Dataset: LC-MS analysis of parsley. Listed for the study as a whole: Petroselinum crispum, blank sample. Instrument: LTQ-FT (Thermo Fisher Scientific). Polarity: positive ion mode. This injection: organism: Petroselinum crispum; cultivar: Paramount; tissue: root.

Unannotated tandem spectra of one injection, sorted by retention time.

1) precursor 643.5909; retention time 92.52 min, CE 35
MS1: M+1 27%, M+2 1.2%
strong (>30%): 499.3718 543.6635 545.4193 599.5928 625.4980
medium (5-30%): 327.0472 341.4065 394.2570 395.3965 483.4326 485.0469 508.2435 514.3974 541.3762 556.4106 562.5087 597.2542 600.3950 613.4057 614.4097 626.5234 634.9315

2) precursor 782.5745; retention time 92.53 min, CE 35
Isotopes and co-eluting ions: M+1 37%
strong (>30%): 503.6642 712.4512 765.5292
medium (5-30%): 367.3498 495.5109 500.4095 504.6776 518.6005 520.3511 522.6947 543.2497 564.5093 571.5235 590.6672 601.1880 615.4335 623.5275 633.2064 737.0128 755.9783 766.5941

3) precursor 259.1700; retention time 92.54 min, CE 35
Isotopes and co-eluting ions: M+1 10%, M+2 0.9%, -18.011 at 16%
strong (>30%): 241.1403
medium (5-30%): 157.0181
weak (<5%): 132.9316 231.2668

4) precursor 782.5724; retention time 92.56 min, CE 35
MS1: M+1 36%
strong (>30%): 736.0284 764.1060
medium (5-30%): 255.0641 365.3387 520.1844 522.5729 559.4465 561.4456 568.9995 576.6271 578.8937 598.3130 599.6760 612.3148 635.6484 640.4510 711.4093 725.5734 726.4726 738.3497 746.7020 764.8414

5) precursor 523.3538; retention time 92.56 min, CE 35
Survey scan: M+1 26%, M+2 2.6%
strong (>30%): 184.9914 505.4523 506.4493
medium (5-30%): 186.0749

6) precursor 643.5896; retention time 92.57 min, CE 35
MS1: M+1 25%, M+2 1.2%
strong (>30%): 599.4499 625.5663 626.5797
medium (5-30%): 235.2732 259.1435 329.7237 338.3129 355.0959 371.7421 375.2413 476.1125 500.4211 509.0853 541.6359 545.4416 555.0010 576.5265 583.5161 611.5807 614.1526 627.9438 634.9626

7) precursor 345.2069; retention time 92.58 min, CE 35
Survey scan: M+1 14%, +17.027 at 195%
strong (>30%): 285.2710 303.1579
medium (5-30%): 243.1080 247.1231 261.3108 284.1992 309.2596 326.4005 327.1619
weak (<5%): 275.1865

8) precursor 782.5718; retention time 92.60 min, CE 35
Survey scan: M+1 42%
strong (>30%): 478.9369 711.1749 765.1988
medium (5-30%): 329.3238 398.7162 408.4043 496.3383 504.4914 520.5777 522.5829 530.4888 583.4092 598.6249 600.7726 633.7772 650.9295 722.5101 736.9985 746.6641

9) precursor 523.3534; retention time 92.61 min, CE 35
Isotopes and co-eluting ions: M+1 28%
strong (>30%): 184.9865 505.4434 506.4812
medium (5-30%): 186.0467

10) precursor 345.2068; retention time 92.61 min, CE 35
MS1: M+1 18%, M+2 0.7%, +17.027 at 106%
strong (>30%): 243.1467 285.3123 303.2971
medium (5-30%): 247.0838 261.1471 275.2715 284.2675 302.6815 309.1927 326.3120 327.2767
weak (<5%): 187.1411 217.2673

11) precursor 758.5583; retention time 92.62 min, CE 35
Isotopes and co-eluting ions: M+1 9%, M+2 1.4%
strong (>30%): 416.0047 438.3528 478.3915 503.3780 576.9398 599.5775 659.6364 660.7597 688.9286 712.1176 727.4237 739.6777
medium (5-30%): 247.0446 421.2641 479.5670 518.1429 595.4234 646.0670 714.3353 741.3881

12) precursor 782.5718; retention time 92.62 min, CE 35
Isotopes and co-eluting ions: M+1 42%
strong (>30%): 291.2193 565.5346 630.8083 682.4183 712.5491 717.6749 719.2167 747.4976 765.2555
medium (5-30%): 323.0949 425.3120 485.3041 515.1444 522.2270 532.3607 579.2435 585.5569 644.5546 685.1091 692.9637 697.5507 739.3126

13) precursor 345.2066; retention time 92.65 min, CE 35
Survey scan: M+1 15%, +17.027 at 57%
strong (>30%): 303.1797
medium (5-30%): 243.1105 247.0608 261.1704 284.2440 285.2283 309.2493 326.3191 327.2853
weak (<5%): 155.0716 187.1439

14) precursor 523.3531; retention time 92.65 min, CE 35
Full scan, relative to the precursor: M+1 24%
strong (>30%): 185.0644 505.5196 506.5495
medium (5-30%): 186.0856

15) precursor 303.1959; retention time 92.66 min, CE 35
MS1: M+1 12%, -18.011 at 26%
strong (>30%): 243.1698 261.1703 285.0790
medium (5-30%): 110.9358 152.9125 179.0687 191.0997 205.0864 215.1620 219.1151 233.2093 275.2812
weak (<5%): 149.0205 159.0499 165.0771 173.0792 177.1748 187.0816 201.1524 257.2377 259.1544

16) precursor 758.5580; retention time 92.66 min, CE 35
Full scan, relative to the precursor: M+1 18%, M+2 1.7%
strong (>30%): 495.4557 521.3904 556.4011 699.2299 722.3165 734.7724 739.3242 739.9525 740.5739
medium (5-30%): 446.9997 549.4120 557.9020 569.5350 613.4614 628.2921 645.5455 678.5188 684.9210 702.6620 703.8384 712.0639 712.7750

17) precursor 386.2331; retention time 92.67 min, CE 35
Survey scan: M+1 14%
strong (>30%): 284.2624 326.2402 344.2773
medium (5-30%): 216.1925 218.2234 258.1442 302.3219

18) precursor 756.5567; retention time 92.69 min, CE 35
strong (>30%): 737.6176 738.4962
medium (5-30%): 478.4620 481.2581 483.3740 496.7348 500.6688 520.9869 527.5186 607.4341 614.7660 625.7115 636.5500 669.5758 671.6241 693.1860 706.5096 707.6260 720.9709 723.5912 727.3254 745.6006

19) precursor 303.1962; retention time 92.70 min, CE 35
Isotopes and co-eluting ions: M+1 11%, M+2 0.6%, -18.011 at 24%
strong (>30%): 152.9720 243.2193 261.1851 285.2906
medium (5-30%): 110.9390 173.0072 178.9831 191.0506 201.0867 205.0998 215.2247 219.1672 233.1894 257.3060 275.2301
weak (<5%): 145.1125 159.0928 163.0182 177.1496 187.0977 193.1033 259.2126

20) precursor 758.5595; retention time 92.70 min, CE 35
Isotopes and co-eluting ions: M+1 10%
strong (>30%): 496.3343 500.2125 532.3546 576.4894 628.9933 660.5407 665.9788 667.3174 676.3058 691.4053 695.4293 699.6071 712.9647 729.9470 734.6768 739.4382 740.3737
medium (5-30%): 234.9310 371.3212 487.6876 715.7104 741.4482

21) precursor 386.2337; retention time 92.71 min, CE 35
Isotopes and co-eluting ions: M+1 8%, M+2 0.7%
strong (>30%): 284.1678 326.2542 344.2871
medium (5-30%): 216.2386 218.2324 258.2295 302.2710

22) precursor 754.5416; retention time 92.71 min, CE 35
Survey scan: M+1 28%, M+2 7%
strong (>30%): 320.2404 642.4888 693.7357 708.1718 735.6461 739.5880
medium (5-30%): 313.2483 344.1632 407.4501 419.2308 450.4423 473.8816 498.4771 567.8929 570.4909 572.5037 609.3986 625.2657 645.3575 736.8123

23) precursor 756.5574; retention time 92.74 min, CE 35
strong (>30%): 737.8200 738.6429
medium (5-30%): 311.0589 322.2502 441.3221 469.0859 478.3999 500.3196 525.1964 530.3842 555.4562 583.8143 590.3786 597.4579 608.6290 625.3584 647.4604 677.9489 694.4216 715.2773 721.3087 727.5898

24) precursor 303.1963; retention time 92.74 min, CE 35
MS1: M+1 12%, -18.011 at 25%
strong (>30%): 153.0070 243.1033 261.1931 285.2397
medium (5-30%): 110.9426 159.0795 173.0597 179.0297 191.0050 201.1522 205.1527 215.0523 219.0735 233.1893 257.2114 275.1408
weak (<5%): 145.0729 149.0535 163.0437 165.0703 177.0818 187.0989

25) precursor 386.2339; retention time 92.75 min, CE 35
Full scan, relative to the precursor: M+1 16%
strong (>30%): 284.1974 326.2809 344.2864
medium (5-30%): 216.2308 218.0975 258.1609 302.3040

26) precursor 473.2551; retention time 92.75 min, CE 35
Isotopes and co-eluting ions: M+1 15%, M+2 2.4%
strong (>30%): 193.1143 199.0365 201.0070 203.1486 227.2433 243.2132 244.9791 247.2029 248.2087 271.1457 273.1316 287.2385 296.3138 311.3310 314.2854 339.0370 340.2163 367.4284 380.7633 393.4797 445.3758 455.2811

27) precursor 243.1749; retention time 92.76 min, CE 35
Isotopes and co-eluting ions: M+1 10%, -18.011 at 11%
strong (>30%): 131.0179 144.9280 158.9651 173.0982 187.1551 201.0657 215.2130 225.2004
medium (5-30%): 104.9541 116.9366 128.9260 133.0026 141.0264 142.9959 147.0517 155.0412 156.9818 161.1481 169.0466 177.1171 183.0573 199.1644

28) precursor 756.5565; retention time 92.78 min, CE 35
strong (>30%): 425.1566 478.5445 500.3913 513.9344 589.1393 615.7751 616.9727 628.0717 682.4025 715.1786 721.6220 733.1402 737.5444 738.6705
medium (5-30%): 378.2786 437.1470 440.2924 487.8159 510.0389 719.7482 726.3812 735.0089

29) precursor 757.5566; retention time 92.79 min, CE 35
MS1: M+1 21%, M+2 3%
strong (>30%): 496.2885 573.4116 710.5571 721.7065 738.1003 738.8253 739.4813
medium (5-30%): 223.2750 241.1815 365.6738 376.8306 454.2235 478.3321 493.4567 500.1334 501.3448 553.6190 577.8361 626.5794 674.8484 692.3277 703.2556

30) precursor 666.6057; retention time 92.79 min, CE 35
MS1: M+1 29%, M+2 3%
strong (>30%): 648.0854 649.0366
medium (5-30%): 189.2302 371.2586 437.3427 438.8956 462.3576 478.3015 521.6222 536.6893 537.7591 563.5592 577.2352 589.6951 606.4753 608.6539 610.2913 614.5003 631.4144 633.5348 636.4016 643.9658

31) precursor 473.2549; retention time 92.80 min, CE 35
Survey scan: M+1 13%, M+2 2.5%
strong (>30%): 175.1030 193.1599 215.1480 217.2147 227.1507 245.1938 247.1300 248.1387 273.2455 286.1784 287.1502 293.0038 296.3218 297.2683 314.2495 315.2404 321.3043 339.3033 340.3117 353.2982 363.3306 381.4366

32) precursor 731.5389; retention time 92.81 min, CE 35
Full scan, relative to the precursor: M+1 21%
strong (>30%): 580.6744 713.4670
medium (5-30%): 373.0451 461.3862 470.5080 483.6968 497.1708 601.4943 619.3743 645.8556 655.5986 695.5388 701.5800 704.4037 707.0672 707.8217 714.1802 715.8454

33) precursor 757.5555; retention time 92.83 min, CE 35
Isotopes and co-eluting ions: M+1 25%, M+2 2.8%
strong (>30%): 275.9375 287.1713 373.3787 420.3211 444.7656 451.2970 478.5072 479.5330 485.4532 496.5776 500.3403 547.4112 561.3578 607.4202 609.3777 626.7889 657.2623 672.7122 673.6982 689.6530 713.4879 738.5429

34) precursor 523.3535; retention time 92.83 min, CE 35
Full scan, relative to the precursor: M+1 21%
strong (>30%): 184.9642 505.3882

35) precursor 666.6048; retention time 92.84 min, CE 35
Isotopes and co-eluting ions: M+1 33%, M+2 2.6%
strong (>30%): 294.3270 359.4124 412.3099 414.9933 428.3700 464.5494 471.3763 500.3909 504.2923 550.3292 572.2993 603.8771 606.1688 612.3145 620.3237 648.4568
medium (5-30%): 403.4105 429.1625 441.4836 534.4987 586.1878 624.8868

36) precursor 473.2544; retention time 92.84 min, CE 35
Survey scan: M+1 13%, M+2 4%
strong (>30%): 185.0619 199.0652 229.1254 245.1707 248.2347 269.2093 286.2964 296.2421 297.2096 314.2651 315.3333 339.2999 340.2453 347.3132 349.3256 353.4027 367.3404 368.3456 377.2701 381.3048 409.4543 455.3814

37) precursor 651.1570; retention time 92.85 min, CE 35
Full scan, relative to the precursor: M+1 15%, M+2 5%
strong (>30%): 271.0272 519.1375
medium (5-30%): 632.6533 633.6439
weak (<5%): 433.1447 475.3146 565.2371

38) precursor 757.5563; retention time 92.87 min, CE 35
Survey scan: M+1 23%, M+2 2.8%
strong (>30%): 496.2972 711.6531 739.0637
medium (5-30%): 301.3652 372.7966 377.1992 433.3378 471.3203 478.5085 495.5150 500.5744 515.5344 529.4230 531.6868 579.7087 622.6507 657.8317 682.3730 683.7336 689.6440 720.0219 739.8411

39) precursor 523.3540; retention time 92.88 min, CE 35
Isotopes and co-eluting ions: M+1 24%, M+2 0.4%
strong (>30%): 185.0180 505.4103

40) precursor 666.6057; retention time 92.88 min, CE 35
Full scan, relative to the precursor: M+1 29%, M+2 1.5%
strong (>30%): 335.3525 369.1454 435.0544 462.0037 544.7968 599.1609 624.8309 635.5251 647.3827 649.4048 657.4045
medium (5-30%): 367.0601 443.4037 456.2468 479.5258 540.2785 580.2388 589.1740 592.3220 630.6485 631.6011 643.7855

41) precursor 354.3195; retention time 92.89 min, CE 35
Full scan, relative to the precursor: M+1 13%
strong (>30%): 313.2106 331.1405
medium (5-30%): 295.2889 336.3255

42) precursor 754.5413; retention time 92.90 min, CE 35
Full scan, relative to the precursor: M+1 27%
strong (>30%): 736.1828
medium (5-30%): 294.9430 332.4073 427.3282 435.1871 439.8878 458.4499 486.4380 498.2014 535.8933 570.6491 572.8051 601.9189 683.0318 685.3145 693.3837 694.4237 696.4484 708.5360 724.7433

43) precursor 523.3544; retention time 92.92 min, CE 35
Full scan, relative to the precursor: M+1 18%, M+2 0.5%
strong (>30%): 185.0607 505.4007

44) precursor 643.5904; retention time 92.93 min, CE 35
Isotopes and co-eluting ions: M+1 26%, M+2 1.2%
strong (>30%): 625.3957 626.3868
medium (5-30%): 218.0922 272.0472 328.9575 349.3059 385.2147 428.3592 447.4438 448.2740 506.8622 531.7285 550.1685 551.1389 580.3497 583.1693 599.5396 601.4060 611.2172
weak (<5%): 245.1423 597.0048

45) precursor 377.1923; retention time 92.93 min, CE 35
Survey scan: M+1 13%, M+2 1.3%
strong (>30%): 226.9972 243.1732 259.2662 271.2350 275.2336 277.1809 279.1157 289.2127 305.2694 331.2968 359.3247
medium (5-30%): 173.0229 187.0791 201.0983 215.0612 217.2546 221.0542 245.2849 273.1738 293.2177 333.2641 349.3446

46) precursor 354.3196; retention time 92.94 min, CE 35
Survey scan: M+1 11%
strong (>30%): 313.2563 331.0804
medium (5-30%): 336.3179
weak (<5%): 129.0551 295.1898

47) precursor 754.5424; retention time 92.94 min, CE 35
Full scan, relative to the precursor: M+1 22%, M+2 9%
strong (>30%): 693.7394 708.3833 736.2189
medium (5-30%): 259.1504 411.6923 431.1785 455.3956 478.4837 496.1983 498.0177 532.4614 582.5740 605.5556 613.1677 620.6396 623.2149 654.5900 674.2197 677.5547 700.5316 710.0945 745.0583

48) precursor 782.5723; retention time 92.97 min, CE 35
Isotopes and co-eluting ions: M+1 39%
strong (>30%): 586.3764 711.4034 736.2069 763.5330 764.3325 772.8570
medium (5-30%): 369.4498 411.4800 461.5377 464.4645 533.7267 609.8961 617.5764 620.5380 627.6792 648.5032 714.3736 722.6769 737.5273 745.2505 747.5590 750.3895

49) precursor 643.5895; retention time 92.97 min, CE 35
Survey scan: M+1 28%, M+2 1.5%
strong (>30%): 625.4280 643.5887
medium (5-30%): 325.7871 341.1537 371.9814 397.0709 410.0422 451.1873 491.4045 494.4417 513.1088 523.4396 545.3098 558.3367 569.6663 579.4755 584.4844 597.3345 602.6549 607.4709 626.5646 628.3888

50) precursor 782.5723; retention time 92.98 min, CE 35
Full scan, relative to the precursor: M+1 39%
strong (>30%): 747.3780 765.1479
medium (5-30%): 503.4204 514.3278 518.5482 522.1334 526.3004 553.1148 557.7631 580.0864 586.4108 596.8265 599.5162 648.9886 685.5644 697.2263 712.8798 723.1910 736.8424 739.5297 765.8523 766.9217

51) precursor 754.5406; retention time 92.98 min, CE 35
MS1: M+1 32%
strong (>30%): 444.2305 450.2697 496.4237 537.7203 649.5873 693.3669 700.5261 710.6148 719.3281 731.8561 745.0139
medium (5-30%): 312.2324 392.1895 396.0575 478.3425 509.5950 521.5200 558.7000 560.1154 581.7735 696.1694 722.6822

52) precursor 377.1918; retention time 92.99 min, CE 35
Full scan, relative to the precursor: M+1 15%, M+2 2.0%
strong (>30%): 227.0625 243.1722 259.2927 271.3193 275.2241 277.2642 279.1537 305.2656 331.2243 359.3799
medium (5-30%): 173.0554 187.1363 201.1442 215.1124 221.1440 245.2626 251.1908 289.3157 293.1761 307.1038 333.3239 349.2713

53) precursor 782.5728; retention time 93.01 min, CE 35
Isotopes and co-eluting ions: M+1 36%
strong (>30%): 409.1752 444.1901 469.3398 472.2761 503.5020 504.2899 521.1165 546.5440 569.4285 578.3511 580.7272 584.4429 586.8896 595.6771 612.3054 624.4225 634.1721 641.6053 718.3774 724.0547 763.4241 764.1721

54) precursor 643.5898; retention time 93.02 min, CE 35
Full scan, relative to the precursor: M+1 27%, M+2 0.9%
strong (>30%): 624.7772 625.5321
medium (5-30%): 207.0484 267.1056 280.9929 282.2643 295.2492 375.0839 398.7482 451.7974 513.0665 527.2892 543.3998 545.5385 565.3840 593.5373 597.7438 607.5351 608.4135 627.4838 629.2481 633.8547

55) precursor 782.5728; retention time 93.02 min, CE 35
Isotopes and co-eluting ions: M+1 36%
strong (>30%): 413.4673 500.3423 545.3375 614.5161 623.5649 751.3419 755.8159 764.9633 765.6596 774.5248
medium (5-30%): 379.4451 504.4591 524.7169 544.3768 573.1738 582.4574 603.1863 630.9224 689.6978 691.3049 739.7521 752.0491

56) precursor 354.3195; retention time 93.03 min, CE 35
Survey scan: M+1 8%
strong (>30%): 313.2046 331.1328
medium (5-30%): 295.1846 336.1886

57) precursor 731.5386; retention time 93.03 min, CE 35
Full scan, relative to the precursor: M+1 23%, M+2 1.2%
strong (>30%): 713.4872
medium (5-30%): 236.9321 280.9803 285.3502 335.2067 373.3917 426.2257 447.0616 503.2414 544.4059 569.2242 653.3225 693.2432 695.6295 699.3058 704.3879 714.1855 715.6411

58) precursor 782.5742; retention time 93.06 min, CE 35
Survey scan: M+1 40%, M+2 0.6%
strong (>30%): 371.3699 520.2278 551.4200 591.5142 596.8509 619.3193 650.3220 661.2992 697.5068 763.3477 765.9214
medium (5-30%): 331.0544 417.2153 502.4781 503.5343 565.4026 607.5704 665.5168 722.5704 735.9012 740.4169 750.7045

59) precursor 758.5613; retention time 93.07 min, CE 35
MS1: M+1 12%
strong (>30%): 477.3028 509.3569 560.5931 628.2001 659.8992 711.9394 739.5162 740.6397 742.5782
medium (5-30%): 327.3723 397.1403 428.9244 453.2908 503.4802 575.4418 686.7499 691.4549 700.3717 749.8930

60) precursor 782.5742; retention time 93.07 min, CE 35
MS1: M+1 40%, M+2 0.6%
strong (>30%): 504.4068 520.3929 724.8461 765.4789
medium (5-30%): 367.0315 393.3497 399.0424 455.3905 502.5659 547.4799 595.5214 598.7401 605.1525 627.5790 669.3791 691.7674 715.6144 727.5956 737.1072 739.3317 751.5143 764.6736

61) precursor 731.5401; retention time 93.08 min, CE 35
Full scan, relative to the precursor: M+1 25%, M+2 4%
strong (>30%): 695.1542 713.5366
medium (5-30%): 267.9283 333.0795 411.3251 495.2325 521.2964 523.4456 544.1074 559.5821 566.9427 579.5275 590.6417 613.4609 626.7623 633.5555 663.6510 669.2535 689.1566 700.5397 712.5187 717.4056

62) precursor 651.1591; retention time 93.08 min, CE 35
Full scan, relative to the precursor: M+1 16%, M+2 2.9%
strong (>30%): 271.1498 519.1974
medium (5-30%): 564.8362 632.5814 633.4888
weak (<5%): 433.2192 475.2062

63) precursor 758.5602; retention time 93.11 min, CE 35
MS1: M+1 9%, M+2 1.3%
strong (>30%): 269.0414 272.0098 341.3939 351.3024 367.1779 421.2701 429.2099 470.5747 477.4608 495.3711 526.4388 548.1439 573.7448 587.4312 642.4389 739.6634 742.1703
medium (5-30%): 251.2278 501.7541 601.4038 644.5421 707.9377
